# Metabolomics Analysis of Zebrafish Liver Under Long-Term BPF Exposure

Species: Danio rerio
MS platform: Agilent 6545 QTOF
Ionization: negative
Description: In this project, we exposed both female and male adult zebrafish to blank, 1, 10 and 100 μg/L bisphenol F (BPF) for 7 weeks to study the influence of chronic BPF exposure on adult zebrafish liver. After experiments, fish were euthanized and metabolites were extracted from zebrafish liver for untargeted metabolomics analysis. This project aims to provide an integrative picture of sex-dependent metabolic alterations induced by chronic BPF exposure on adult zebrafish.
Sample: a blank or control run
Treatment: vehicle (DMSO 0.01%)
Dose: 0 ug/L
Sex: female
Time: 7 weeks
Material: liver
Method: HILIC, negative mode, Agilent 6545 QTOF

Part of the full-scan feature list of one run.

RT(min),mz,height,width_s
6.59,205.0,1.9e3,8
6.59,135.9,1.6e3,29
6.59,137.9,7.0e2,31
6.59,487.2,6.9e2,7
6.60,131.0,3.1e3,8
6.60,154.9,1.8e3,25
6.60,154.1,1.5e3,21
6.62,267.1,2.3e3,8
6.62,292.9,1.5e3,22
6.62,305.0,1.4e3,9
6.62,174.0,1.2e3,25
6.62,175.0,7.8e2,26
6.62,337.1,6.9e2,9
6.64,129.0,9.9e2,26
6.65,474.8,1.9e3,15
6.67,336.9,2.6e3,17
6.67,664.1,2.5e3,7
6.67,310.9,2.0e3,22
6.67,414.9,1.6e3,14
6.69,286.1,4.7e3,8
6.69,295.1,1.6e3,8
6.69,278.0,1.3e3,7
6.69,370.9,8.4e2,19
6.70,396.9,1.3e3,15
6.70,182.0,6.9e2,7
6.72,104.0,2.1e3,7
6.74,236.0,1.2e3,9
6.77,424.0,3.7e3,6
6.77,520.0,3.5e3,6
6.77,175.0,2.6e3,6
6.77,502.0,2.3e3,6
6.77,598.0,1.4e3,5
6.77,324.1,9.9e2,7
6.77,349.0,7.6e2,6
6.77,132.0,6.7e2,7
6.79,346.1,1.6e4,5
6.82,161.0,3.3e3,21
6.82,341.1,1.3e3,20
6.84,266.9,1.2e4,7
6.84,189.0,8.0e3,7
6.84,362.9,2.9e3,6
6.84,344.9,2.4e3,6
6.84,285.0,2.1e3,6
6.84,326.9,1.7e3,7
6.84,440.9,1.1e3,6
6.84,179.1,1.0e3,22
6.84,453.1,9.6e2,6
6.85,111.0,6.7e3,7
6.85,79.0,3.5e3,8
6.85,131.1,1.0e3,8
6.87,174.1,2.1e3,7
6.87,418.1,9.8e2,6
6.89,306.1,9.4e4,8
6.89,488.2,1.8e3,7
6.90,214.0,1.1e3,8
6.94,662.1,4.9e3,8
6.94,102.1,3.1e3,10
6.94,540.1,1.5e3,8
6.95,146.0,1.1e5,9
6.95,281.0,3.6e3,8
6.97,128.0,1.8e3,10
7.00,320.0,7.0e3,8
7.00,104.0,6.3e3,170
7.00,398.0,1.4e3,9
7.04,135.9,1.3e3,8
7.05,224.0,1.2e3,6
7.05,310.9,1.2e3,7
7.05,250.1,1.1e3,7
7.05,336.9,1.1e3,7
7.07,133.0,1.5e3,5
7.07,154.9,1.1e3,27
7.09,384.0,7.6e2,6
7.10,166.0,9.9e2,8
7.12,132.0,5.6e4,8
7.12,123.0,1.4e3,9
7.14,88.0,2.0e3,9
7.14,228.1,1.0e3,8
7.14,167.0,8.7e2,6
7.15,244.1,1.3e4,8
7.15,97.0,1.1e4,8
7.15,84.0,6.3e3,526
7.15,182.1,3.5e3,8
7.15,154.1,1.3e3,9
7.17,168.0,5.5e3,7
7.17,117.0,3.0e3,7
7.17,79.0,2.2e3,11
7.24,171.0,1.9e4,7
7.24,327.0,8.5e3,7
7.24,345.0,3.3e3,8
7.24,213.0,1.3e3,8
7.24,500.9,6.9e2,7
7.25,422.9,2.6e3,7
7.25,147.0,1.8e3,9
7.25,404.9,1.4e3,8
7.27,145.0,9.8e3,7
7.27,101.0,2.3e3,9
7.27,558.1,2.1e3,7
7.30,255.2,1.8e3,568
7.32,323.0,7.3e3,8
7.32,401.0,3.1e3,8
